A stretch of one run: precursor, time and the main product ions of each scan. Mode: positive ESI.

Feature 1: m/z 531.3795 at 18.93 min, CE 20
[531.3777] 1000
[60.0426] 158
[328.3227] 151
[464.3842] 124
[126.0626] 110
[147.0911] 110
[400.3135] 103
[200.0613] 100
[442.3155] 76
[159.1114] 55
[167.9173] 31
[208.9778] 31
[209.1960] 31
[223.7721] 31
[228.2379] 31
[228.9745] 31
[247.7824] 31
[252.8752] 31
[261.9936] 31
[272.7303] 31
[307.8067] 31
[325.1830] 31
[332.7028] 31
[336.7747] 31
[349.1329] 31
[369.4429] 31
[379.8531] 31
[413.5096] 31

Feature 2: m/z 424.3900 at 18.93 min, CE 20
[424.3907] 1000
[355.1532] 176
[208.1860] 144
[40.9662] 141
[59.0292] 138
[40.9604] 131
[97.1004] 131
[311.2358] 119
[365.1834] 112
[158.1316] 109
[266.2777] 106
[300.1291] 93
[342.2923] 74
[43.0505] 29
[55.9522] 29
[124.0899] 29
[175.7854] 29
[191.0572] 29
[209.8284] 29
[217.2559] 29
[218.0211] 29
[245.7824] 29
[264.0123] 29
[280.1044] 29
[295.0504] 29
[340.7030] 29

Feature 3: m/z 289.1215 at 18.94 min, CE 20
[289.1213] 1000
[125.9967] 705
[177.9819] 526
[67.9502] 115
[100.0987] 115
[123.8309] 115
[154.0118] 115
[167.0487] 115
[168.0049] 115
[182.0459] 115
[188.0063] 115
[263.1142] 115

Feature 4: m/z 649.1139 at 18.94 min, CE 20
[649.1124] 1000
[264.2661] 573
[40.9607] 423
[630.6091] 423
[647.4781] 272
[269.2454] 263
[121.1001] 197
[349.9351] 193
[352.3033] 188
[281.0467] 178
[125.0953] 160
[457.3351] 155
[351.2413] 150
[537.3477] 146
[647.3367] 127
[449.3135] 117
[492.5645] 117
[265.2706] 108
[282.1259] 94
[207.1063] 85
[224.1851] 56
[45.9502] 42
[47.9380] 42
[57.0747] 42
[139.8566] 42
[162.9584] 42
[220.9036] 42
[266.9009] 42

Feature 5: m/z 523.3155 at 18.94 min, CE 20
[523.3167] 1000
[133.0836] 273
[153.0109] 255
[177.1072] 241
[158.0700] 231
[463.2939] 222
[385.1500] 194
[296.3311] 190
[294.0071] 167
[465.2921] 162
[270.3045] 148
[490.3516] 148
[464.2988] 111
[84.0723] 42
[93.0686] 42
[164.8418] 42
[194.1108] 42
[196.8775] 42
[200.0594] 42
[287.1558] 42
[422.2163] 42
[482.2942] 42
[504.4085] 42

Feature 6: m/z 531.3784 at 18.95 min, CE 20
[531.3793] 1000
[62.9791] 142
[165.0879] 117
[204.0831] 117
[457.1172] 95
[464.3794] 95
[342.9274] 45
[342.8925] 28
[42.9289] 25
[48.0164] 25
[74.9441] 25
[110.0856] 25
[185.7803] 25
[200.7714] 25
[287.7527] 25
[350.4115] 25
[384.1938] 25
[495.6747] 25
[506.8577] 25

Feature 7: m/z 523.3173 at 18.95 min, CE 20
[523.3170] 1000
[270.3113] 465
[406.4917] 302
[82.9449] 272
[121.0985] 208
[85.0639] 168
[150.9222] 45
[151.9938] 45
[162.0608] 45
[244.2129] 45
[249.9892] 45
[283.9845] 45
[300.9543] 45
[345.8806] 45
[450.1238] 45
[457.7285] 45
[472.2201] 45
[474.4359] 45

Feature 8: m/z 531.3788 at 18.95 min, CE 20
[531.3799] 1000
[237.1926] 101
[86.0936] 76
[293.1370] 69
[56.0579] 64
[464.3866] 45
[315.1741] 42
[522.5469] 38
[419.2885] 33
[48.0317] 16
[115.0109] 16
[149.1971] 16
[167.1747] 16
[294.2518] 16
[322.9987] 16
[323.7109] 16
[356.8578] 16
[413.9955] 16
[433.4646] 16
[452.1970] 16
[468.9469] 16
[486.2233] 16

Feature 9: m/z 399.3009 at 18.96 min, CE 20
[399.3035] 1000
[46.0645] 598
[133.0850] 138
[221.2211] 138
[126.0960] 133
[339.3378] 123
[224.0640] 108
[385.3187] 108
[168.9860] 88
[297.2792] 88
[298.2771] 85
[338.3426] 65
[320.1176] 55
[64.9802] 23
[146.9518] 23
[178.1439] 23
[182.1774] 23
[192.7817] 23
[229.1791] 23
[257.0966] 23
[260.0054] 23
[294.1008] 23
[304.2077] 23
[315.7688] 23
[320.1379] 23
[339.9694] 23
[342.4051] 23
[365.2917] 23

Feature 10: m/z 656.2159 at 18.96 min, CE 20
[46.0644] 1000
[371.0996] 58
[445.1099] 31
[358.0673] 29
[387.2657] 28
[132.0994] 27
[373.0927] 26
[329.2973] 25
[464.3797] 24

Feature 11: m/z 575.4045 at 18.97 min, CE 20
[575.4025] 1000
[355.0662] 194
[442.4069] 145
[425.3899] 122
[191.0312] 118
[506.3294] 115
[464.3833] 112
[529.3444] 109
[273.7824] 95
[573.3982] 89
[283.2590] 86
[424.3927] 86
[136.0447] 72
[298.2667] 72
[513.3580] 59
[518.5054] 33
[59.9332] 30
[95.0318] 30
[99.0729] 30
[101.0333] 30
[194.8824] 30
[264.8302] 30
[285.8575] 30
[288.8629] 30
[309.7427] 30
[320.8160] 30
[343.8026] 30
[399.9183] 30

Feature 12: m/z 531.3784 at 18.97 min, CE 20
[531.3783] 1000
[60.0431] 236
[348.1643] 195
[61.0839] 148
[465.3942] 125
[422.3005] 108
[529.4239] 108
[51.9266] 30
[59.9405] 30
[71.9779] 30
[116.0346] 30
[196.8709] 30
[229.9650] 30
[237.9801] 30
[252.7152] 30
[266.2440] 30
[277.0195] 30
[323.9994] 30
[337.3056] 30
[359.1953] 30
[403.8506] 30
[408.3672] 30
[410.8802] 30
[456.9252] 30
[469.3248] 30
[478.0580] 30
[484.8726] 30
[493.4622] 30

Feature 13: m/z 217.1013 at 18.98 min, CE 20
[217.1011] 1000
[97.0527] 219
[136.0501] 219
[200.1972] 219

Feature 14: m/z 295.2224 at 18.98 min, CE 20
[183.0440] 1000
[120.0804] 921
[119.0812] 882
[137.0938] 843
[155.0456] 726
[215.0628] 686
[93.0671] 196
[116.1295] 177
[117.9489] 177
[139.1178] 177
[143.0756] 177
[155.0611] 177
[158.1945] 177
[211.8779] 177
[219.8769] 177
[234.2127] 177
[236.8999] 177
[265.7313] 177

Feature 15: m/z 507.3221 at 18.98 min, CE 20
[507.3216] 1000
[60.0430] 239
[505.4578] 234
[478.3146] 190
[68.0461] 49
[131.9890] 49
[164.1162] 49
[176.9209] 49
[186.0160] 49
[187.8555] 49
[231.8709] 49
[292.1203] 49
[356.1277] 49
[367.0211] 49
[373.4414] 49
[415.4038] 49
[496.1508] 49

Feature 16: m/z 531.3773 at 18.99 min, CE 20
[531.3794] 1000
[515.3066] 78
[455.1211] 45
[222.2593] 36
[51.9991] 27
[104.8718] 27
[206.0683] 27
[214.0247] 27
[254.9589] 27
[348.6925] 27
[388.4600] 27
[407.9861] 27
[411.9003] 27
[421.9709] 27
[447.3105] 27
[462.5430] 27
[492.3002] 27
[512.7522] 27

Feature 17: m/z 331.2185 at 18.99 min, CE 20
[331.2172] 1000
[91.0538] 450
[116.0514] 297
[48.9884] 99
[148.0341] 99
[179.0176] 99
[193.0087] 99
[225.9191] 99
[279.0322] 99
[314.8812] 99

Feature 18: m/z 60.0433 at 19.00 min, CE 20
[46.0504] 1000

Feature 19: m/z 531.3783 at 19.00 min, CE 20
[531.3784] 1000
[46.0646] 215
[60.0511] 158
[464.3867] 158
[359.2017] 138
[465.3839] 131
[88.0777] 127
[455.1185] 115
[419.0277] 108
[486.3448] 96
[150.0878] 88
[132.9659] 38
[77.0376] 35
[169.1313] 35
[230.8047] 35
[248.0992] 35
[314.0952] 35
[356.1515] 35
[371.8879] 35
[464.3091] 35
[491.4567] 35

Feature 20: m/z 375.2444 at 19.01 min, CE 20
[375.2454] 1000
[132.0990] 49
[278.2811] 40
[297.2361] 38
[249.1028] 31
[317.2450] 30
[44.0170] 8
[50.0502] 8
[91.9198] 8
[133.8882] 8
[169.1313] 8
[175.9063] 8
[209.0914] 8
[213.2207] 8
[235.8898] 8
[241.9584] 8
[253.9761] 8
[260.9160] 8
[301.3307] 8
[364.1511] 8

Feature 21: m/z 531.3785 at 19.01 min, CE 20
[531.3775] 1000
[43.0534] 102
[395.1559] 84
[496.2987] 63
[86.0955] 57
[431.3467] 42
[74.0352] 27
[102.0263] 27
[115.9432] 27
[195.9370] 27
[265.0144] 27
[311.9374] 27
[315.2551] 27
[342.1812] 27
[361.0804] 27
[401.9324] 27
[412.1109] 27
[447.2374] 27
[468.7563] 27
[477.3640] 27
[484.9833] 27
[504.2497] 27

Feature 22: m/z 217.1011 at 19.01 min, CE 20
[60.9204] 1000
[63.9706] 1000
[65.9301] 1000
[137.0051] 1000
[154.0938] 1000

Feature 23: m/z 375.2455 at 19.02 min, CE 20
[375.2452] 1000
[249.1067] 38
[195.1177] 27
[57.0675] 27
[311.1731] 11
[128.8390] 6
[145.0678] 6
[170.9677] 6
[223.7533] 6

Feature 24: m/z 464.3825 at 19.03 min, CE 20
[464.3823] 1000
[46.0651] 18
[83.0123] 11
[239.1427] 11
[95.0472] 10
[213.2252] 8
[57.0691] 6
[199.0910] 6
[337.4147] 6

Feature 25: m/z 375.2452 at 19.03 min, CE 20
[375.2453] 1000
[267.1497] 31
[46.0643] 28
[234.1218] 24
[250.1054] 20
[297.2407] 17
[337.1561] 16
[84.0118] 5
[165.8766] 5
[280.2096] 5
[373.2470] 5

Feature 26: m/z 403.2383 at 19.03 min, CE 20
[403.2373] 1000
[283.2570] 117
[303.1362] 93
[103.0512] 68
[360.3220] 65
[136.1234] 25
[178.0600] 25
[246.2706] 25
[266.1798] 25
[267.2296] 25
[340.1056] 25

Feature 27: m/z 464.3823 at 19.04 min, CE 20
[464.3831] 1000
[46.0641] 18
[55.0518] 15
[125.0545] 12
[165.0860] 11
[209.1001] 10
[57.0685] 10
[164.1909] 9
[142.0580] 9
[60.0430] 9
[172.1328] 8
[40.9613] 7
[182.1074] 7
[377.1952] 5

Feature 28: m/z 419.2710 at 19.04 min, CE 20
[419.2713] 1000
[57.0674] 66
[46.0641] 30
[320.6693] 28
[83.0589] 26
[271.0198] 17
[288.1581] 8
[104.1134] 7
[109.0327] 7
[212.0243] 7
[213.1105] 7
[224.1297] 7
[290.8323] 7
[305.0965] 7
[354.4036] 7
[392.9087] 7

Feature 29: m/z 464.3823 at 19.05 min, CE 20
[464.3829] 1000
[46.0644] 23
[142.9888] 12
[52.9988] 9
[457.9978] 7
[201.1273] 7
[140.0799] 7
[343.2083] 6

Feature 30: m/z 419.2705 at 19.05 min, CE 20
[419.2713] 1000
[172.1120] 70
[146.9902] 59
[155.0634] 56
[46.0738] 46
[207.2054] 44
[231.9671] 40
[293.1343] 34
[171.0597] 33
[53.0482] 8
[130.8341] 8
[159.9806] 8
[219.9142] 8
[267.1526] 8
[274.3264] 8
[348.1116] 8
[351.7987] 8
[380.3740] 8
[392.2112] 8
[406.3623] 8

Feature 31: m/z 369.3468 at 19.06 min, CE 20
[55.0586] 1000
[149.1287] 957
[67.0529] 817
[45.0143] 690
[122.1017] 662
[324.3163] 577
[73.0462] 563
[105.0684] 563
[218.1953] 563
[369.3460] 549
[147.1155] 535
[161.1302] 423
[193.9777] 423
[261.2536] 352
[57.0687] 296
[86.0728] 141
[215.0284] 141
[125.9210] 127
[157.0579] 127
[202.1992] 127
[203.0807] 127
[255.0166] 127
[262.8083] 127
[273.1614] 127
[295.8284] 127

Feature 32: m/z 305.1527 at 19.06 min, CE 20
[305.1518] 1000
[212.2308] 340
[289.1494] 120
[58.0635] 69
[40.5300] 31
[41.2082] 31
[47.0110] 31
[48.5669] 31
[49.2793] 31
[52.4717] 31
[56.0957] 31
[63.6705] 31
[65.4574] 31
[75.6314] 31
[82.6545] 31
[94.4810] 31
[104.7688] 31
[110.3430] 31
[112.7400] 31

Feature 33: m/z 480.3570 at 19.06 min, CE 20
[375.3270] 1000
[142.9400] 870
[45.0334] 696
[403.0685] 609
[280.1615] 565
[50.0146] 196
[64.9701] 196
[67.0502] 196
[116.9031] 196
[124.8755] 196
[158.0640] 196
[168.0701] 196
[193.2009] 196
[341.6842] 196
[371.8637] 196
[413.8165] 196
[432.3331] 196
[454.7876] 196
[467.9672] 196
[473.9978] 196

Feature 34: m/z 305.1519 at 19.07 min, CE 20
[305.1532] 1000
[91.0519] 363
[212.2370] 233
[41.0380] 168
[212.2512] 156
[58.0786] 69
[43.2529] 34
[48.9016] 34
[49.9435] 34
[60.5089] 34
[63.0886] 34
[70.4315] 34
[104.8943] 34
[125.4840] 34
[126.2740] 34
[162.7819] 34
[166.1358] 34
[166.2655] 34

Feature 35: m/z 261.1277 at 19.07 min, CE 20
[261.1276] 1000
[251.7442] 107
[131.9727] 21
[146.0387] 21
[204.9980] 21
[254.2366] 21

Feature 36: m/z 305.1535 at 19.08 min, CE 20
[305.1539] 1000
[58.0636] 902
[212.2315] 326
[219.1715] 177
[114.9688] 74
[201.7525] 47
[44.2258] 42
[48.4738] 42
[51.0874] 42
[53.4140] 42
[65.4269] 42
[70.8225] 42
[70.9072] 42
[81.7425] 42
[134.4708] 42
[193.3408] 42
[194.4920] 42
[195.9656] 42

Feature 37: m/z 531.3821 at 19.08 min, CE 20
[531.3761] 1000
[46.0651] 397
[234.0343] 159
[425.3136] 125
[529.3594] 107
[207.1732] 78
[464.3804] 58
[529.5654] 29
[60.0501] 26
[69.8839] 26
[121.8451] 26
[225.0860] 26
[253.7632] 26
[274.8655] 26
[316.9541] 26
[337.8600] 26
[347.1680] 26
[347.7539] 26
[356.8875] 26
[381.1346] 26
[440.4494] 26
[475.3127] 26
[501.6061] 26
[528.5928] 26

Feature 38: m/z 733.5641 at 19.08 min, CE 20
[365.2252] 1000
[733.5668] 829
[184.0692] 473
[333.2016] 234
[366.2299] 212
[124.9988] 125
[673.5164] 122
[72.0816] 114
[247.2388] 101
[369.3438] 87
[731.5530] 87
[731.5717] 79
[587.4528] 71
[731.4875] 30
[602.7247] 27
[43.9576] 24
[53.0470] 24
[76.0256] 24
[87.0467] 24
[127.0098] 24
[238.1159] 24
[297.1762] 24
[333.2219] 24
[344.6657] 24
[357.6718] 24
[427.3540] 24
[462.8202] 24
[474.9838] 24

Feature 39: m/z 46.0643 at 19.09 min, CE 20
[40.2394] 1000

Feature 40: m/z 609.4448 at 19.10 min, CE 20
[609.4427] 1000
[341.2037] 291
[607.5139] 192
[429.3058] 126
[382.1762] 121
[473.0941] 87
[589.5969] 79
[527.4010] 76
[595.4644] 73
[341.8243] 55
[251.1214] 50
[562.3552] 50
[563.7759] 34
[182.0587] 24
[196.7827] 24
[239.7728] 24
[305.7722] 24
[310.2519] 24
[311.8485] 24
[324.2399] 24
[339.7057] 24
[374.9068] 24
[379.3998] 24
[435.1711] 24
[584.0720] 24

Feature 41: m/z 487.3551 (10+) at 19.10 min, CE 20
[487.3538] 1000
[424.3940] 561
[46.0645] 418
[442.4006] 388
[43.0546] 258
[425.3932] 258
[489.3585] 210
[60.0442] 175
[176.1439] 171
[75.0246] 151
[489.3279] 146
[69.0691] 144
[443.4098] 136
[489.3151] 101
[206.1524] 99
[305.1465] 93
[427.3694] 87
[43.0435] 76
[430.1074] 76
[142.1031] 68
[180.1800] 64
[851.6534] 64
[177.1441] 58
[267.2814] 41
[415.8842] 35
[47.0681] 31
[444.4051] 23
[161.0380] 19

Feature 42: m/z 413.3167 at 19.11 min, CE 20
[413.3188] 1000
[142.9373] 323
[46.0654] 266
[116.0499] 190
[61.0385] 122
[293.1227] 112
[59.9937] 109
[110.0660] 109
[291.2288] 96
[189.0253] 94
[302.1417] 83
[385.1488] 83
[355.3688] 26
[98.0462] 23
[162.0128] 23
[286.7298] 23
[314.3627] 23
[316.7331] 23

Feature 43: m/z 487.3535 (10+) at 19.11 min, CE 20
[487.3534] 1000
[46.0639] 798
[425.3923] 540
[424.3907] 521
[442.4005] 422
[60.0432] 351
[443.4061] 227
[158.1329] 162
[176.1440] 153
[489.3379] 113
[41.0378] 107
[75.0271] 105
[447.3400] 105
[444.4035] 97
[489.3550] 92
[69.0679] 88
[86.0959] 88
[485.0313] 82
[282.3105] 78
[489.5033] 76
[426.4095] 74
[375.2453] 71
[441.3149] 61
[43.0559] 59
[425.4157] 55
[427.3671] 46
[422.3715] 42
[46.5526] 23

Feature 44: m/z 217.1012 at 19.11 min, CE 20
[43.0535] 1000
[175.9857] 1000
[83.0665] 196
[138.1591] 196
[214.8394] 196

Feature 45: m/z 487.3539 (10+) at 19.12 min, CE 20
[487.3540] 1000
[424.3909] 837
[46.0644] 832
[442.3987] 695
[176.1472] 297
[43.0558] 263
[60.0427] 171
[405.4056] 142
[315.1751] 140
[71.0845] 134
[442.3046] 134
[489.3523] 134
[249.1377] 100
[407.3613] 100
[425.4125] 100
[426.3963] 100
[45.0332] 97
[277.2134] 95
[489.2919] 95
[125.0764] 82
[266.2822] 79
[445.0762] 79
[460.6419] 66
[158.1322] 63
[490.4082] 42
[442.4886] 32
[425.3890] 29
[442.4671] 26

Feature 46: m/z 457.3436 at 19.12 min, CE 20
[457.3455] 1000
[184.0762] 102
[154.9653] 100
[439.2885] 77
[59.0473] 65
[415.1450] 58
[315.1712] 38
[451.4747] 38
[157.9455] 17
[234.0251] 17
[308.8527] 17
[327.6991] 17
[343.8026] 17
[404.7860] 17
[454.8144] 17

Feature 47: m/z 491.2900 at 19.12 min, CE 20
[491.2888] 1000
[311.1240] 398
[159.1135] 380
[445.4285] 361
[124.1075] 333
[426.3923] 231
[160.1317] 222
[102.9875] 83
[175.8021] 83
[197.1224] 83
[237.2920] 83
[288.7721] 83
[335.2995] 83
[338.2531] 83
[454.1711] 83
[471.6738] 83
[487.7841] 83
[489.3474] 83

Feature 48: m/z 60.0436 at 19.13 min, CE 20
[40.9685] 1000
[46.9335] 1000
[55.6446] 1000

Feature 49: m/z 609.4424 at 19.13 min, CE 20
[609.4438] 1000
[342.2086] 706
[341.2065] 496
[129.9866] 333
[539.3546] 326
[607.5259] 318
[607.3444] 271
[442.3156] 248
[373.8368] 186
[407.1524] 178
[393.2198] 155
[289.2877] 116
[80.8921] 70
[185.7931] 70
[200.8248] 70
[270.8336] 70
[371.4031] 70
[382.8241] 70
[388.7358] 70
[444.4431] 70
[467.2807] 70
[490.3423] 70
[491.4288] 70
[560.1635] 70
[570.2899] 70

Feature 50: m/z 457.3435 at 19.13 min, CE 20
[457.3430] 1000
[43.0537] 274
[247.2038] 191
[177.1069] 170
[271.1494] 125
[336.2554] 104
[448.2585] 100
[438.3705] 91
[199.8438] 42
[98.9665] 37
[148.8134] 37
[170.8321] 37
[227.0616] 37
[309.1897] 37
[321.8077] 37
[330.3447] 37
[335.7688] 37
[413.7845] 37
[451.8962] 37

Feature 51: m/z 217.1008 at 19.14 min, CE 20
[44.0587] 1000
[75.9530] 1000
[100.8928] 1000
[110.0460] 1000
[114.8458] 1000
[151.9783] 1000
[169.0965] 1000

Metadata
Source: Homo sapiens
Instrument: Bruker TIMS tof MS
Preparation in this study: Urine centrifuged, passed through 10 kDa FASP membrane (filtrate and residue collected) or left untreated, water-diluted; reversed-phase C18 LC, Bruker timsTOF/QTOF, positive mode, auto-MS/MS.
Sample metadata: extract: untreated raw urine; material: urine; sample source: Urine; factor: Metabolite peak Area; chromatography: Reversed phase; Bruker Intensity Solo 1.8 C18-2 (2.1 × 100 mm 1.8 μm 90 Å)
Study: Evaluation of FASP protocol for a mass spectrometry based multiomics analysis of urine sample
